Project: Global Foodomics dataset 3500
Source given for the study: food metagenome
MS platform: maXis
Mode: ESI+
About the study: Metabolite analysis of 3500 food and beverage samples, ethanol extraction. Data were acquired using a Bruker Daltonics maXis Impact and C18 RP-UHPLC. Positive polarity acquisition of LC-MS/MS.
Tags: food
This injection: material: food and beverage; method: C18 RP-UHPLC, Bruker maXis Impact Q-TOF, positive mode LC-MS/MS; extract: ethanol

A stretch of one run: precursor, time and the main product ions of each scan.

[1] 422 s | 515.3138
86.0981 4
104.1082 39
146.9824 17
184.0736 5
313.2741 24
314.2781 4
415.2228 2
449.1979 3
459.2489 100
460.2527 14
478.3286 9
479.3325 3
485.7765 3
515.3113 4

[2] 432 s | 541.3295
86.0978 3
104.1076 21
146.9823 10
158.9972 3
184.0740 10
337.2050 5
339.2906 11
475.2122 3
485.2641 62
486.2677 8
504.3443 6
538.8186 3
539.3193 100
541.3255 9

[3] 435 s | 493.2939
86.0619 6
104.1080 22
125.0015 11
155.0102 7
184.0736 100
339.2920 7
478.3269 8

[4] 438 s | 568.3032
136.0759 13
173.0220 8
174.0927 5
368.2987 5
396.2907 13
397.2950 7
414.3022 6
470.3257 24
471.3281 12
488.3381 47
489.3416 16
550.2922 43
551.2961 11
568.3035 100

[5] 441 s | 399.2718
283.2661 12
399.2731 100

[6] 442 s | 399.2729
283.2626 13
399.2722 100

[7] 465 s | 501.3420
130.9994 3
337.2086 3
355.2216 5
501.3406 100

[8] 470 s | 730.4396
133.0870 10
184.0750 6
283.2649 37
284.2659 5
375.2522 4
727.4271 5
727.9286 5
728.4147 7
728.7609 4
730.4385 100

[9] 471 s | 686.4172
133.0880 8
184.0721 8
283.2636 20
284.2697 5
481.2605 10
683.4052 6
684.3975 6
684.7287 6
686.4138 100

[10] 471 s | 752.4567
177.1155 5
184.0733 5
283.2653 30
284.2718 8
749.4578 8
749.9514 5
750.9446 6
752.4515 100

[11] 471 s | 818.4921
89.0602 4
133.0864 10
177.1108 6
184.0725 9
265.1610 3
283.2634 22
284.2651 5
481.2651 3
815.4825 7
816.4814 7
816.9836 3
818.4896 100

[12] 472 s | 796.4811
133.0871 6
177.1087 2
184.0753 5
283.2624 19
284.2634 2
308.2943 2
455.2171 2
525.2952 2
793.4703 4
793.9702 4
794.4696 5
794.9735 4
796.4782 100

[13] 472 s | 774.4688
133.0860 3
177.1126 3
184.0757 4
283.2632 23
284.2643 6
304.2669 2
481.2741 2
771.4543 5
771.9548 5
772.4625 3
772.9544 3
774.4647 100

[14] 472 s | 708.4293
133.0849 5
177.1136 4
184.0724 8
283.2638 37
284.2680 6
705.4240 6
705.4858 7
705.9118 5
708.4261 100

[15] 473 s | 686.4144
133.0861 8
283.2619 18
284.2701 5
437.2494 5
481.2615 5
525.2869 6
683.4047 10
686.4126 100

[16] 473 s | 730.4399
89.0600 3
177.1140 5
184.0745 7
283.2631 25
284.2680 7
349.1830 3
727.4317 6
727.9321 4
728.4303 7
730.4380 100

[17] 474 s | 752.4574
89.0615 3
133.0862 6
184.0779 2
283.2652 24
284.2687 4
285.2742 1
320.2566 2
365.1108 1
437.2391 2
708.4276 2
749.4450 7
749.9492 4
750.4462 3
752.4534 100

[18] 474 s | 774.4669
89.0604 2
133.0864 3
177.1129 4
184.0754 3
283.2633 28
284.2687 5
437.2396 2
525.2921 2
613.4751 2
771.4595 7
771.9601 6
772.4556 4
772.9605 2
774.4644 100

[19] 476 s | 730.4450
89.0620 2
111.0456 2
133.0870 4
184.0747 4
283.2645 26
284.2673 5
305.1578 1
463.2519 1
481.2670 2
727.4355 7
727.9366 6
728.4532 2
728.9416 2
730.4414 100

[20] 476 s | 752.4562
89.0615 2
133.0865 6
177.1133 1
184.0743 2
199.0943 2
283.2656 30
284.2696 9
304.2670 2
481.2599 2
708.4258 2
749.4506 6
749.9460 5
750.4503 3
752.4548 100

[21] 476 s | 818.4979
89.0609 3
133.0879 8
177.1145 3
184.0726 2
283.2641 27
284.2711 5
437.2426 2
481.2623 3
525.2919 3
815.4872 6
815.9883 7
816.4832 4
816.9852 3
818.4927 100

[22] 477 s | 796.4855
89.0612 2
133.0871 8
177.1133 2
283.2659 32
284.2698 5
393.2116 2
437.2375 2
525.2888 2
730.9468 2
793.4725 6
793.9745 5
794.4722 3
794.9764 1
796.4814 100

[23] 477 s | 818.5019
89.0614 3
133.0867 5
177.1140 2
184.0745 3
283.2646 34
284.2697 6
287.1491 1
481.2689 2
525.2905 2
815.4911 6
815.9850 5
816.4897 4
816.9870 2
818.4958 100

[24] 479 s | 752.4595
89.0621 4
111.0459 2
133.0876 7
177.1135 2
283.2658 38
284.2695 9
285.2713 1
393.2162 2
437.2395 2
749.4480 7
749.9525 6
750.4496 2
750.9491 1
752.4587 100

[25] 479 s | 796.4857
89.0616 3
133.0872 6
177.1135 3
283.2658 35
284.2693 8
375.2060 1
481.2650 2
525.2940 1
752.4575 1
793.4768 6
793.9792 5
794.4764 4
794.9785 2
796.4842 100

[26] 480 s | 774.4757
89.0611 3
133.0883 6
177.1146 3
283.2658 36
284.2697 6
285.2736 1
481.2681 2
525.2898 2
569.3217 1
771.4646 6
771.9639 6
772.4658 3
772.9653 1
774.4722 100

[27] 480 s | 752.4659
89.0622 3
133.0877 7
177.1133 3
283.2658 36
284.2698 8
331.1767 1
437.2401 1
481.2679 2
686.9177 1
749.4512 9
749.9515 6
750.4565 3
750.9540 2
752.4586 100

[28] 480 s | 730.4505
89.0629 3
111.0446 2
133.0882 8
177.1142 5
283.2661 51
284.2708 10
287.1511 2
393.2116 2
481.2681 2
727.4375 9
727.9409 6
728.4398 5
728.9384 2
730.4451 100

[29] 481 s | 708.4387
89.0621 4
133.0884 5
155.0722 2
177.1144 4
243.1237 2
283.2666 47
284.2702 10
287.1521 2
481.2724 1
705.4235 7
705.9255 7
706.4259 3
706.9306 2
708.4323 100

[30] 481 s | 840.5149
89.0611 2
133.0882 5
177.1138 4
255.2358 1
283.2664 42
284.2702 8
481.2675 1
774.4716 2
796.9875 1
837.5031 7
838.0045 7
838.5063 5
839.0077 2
840.5112 100
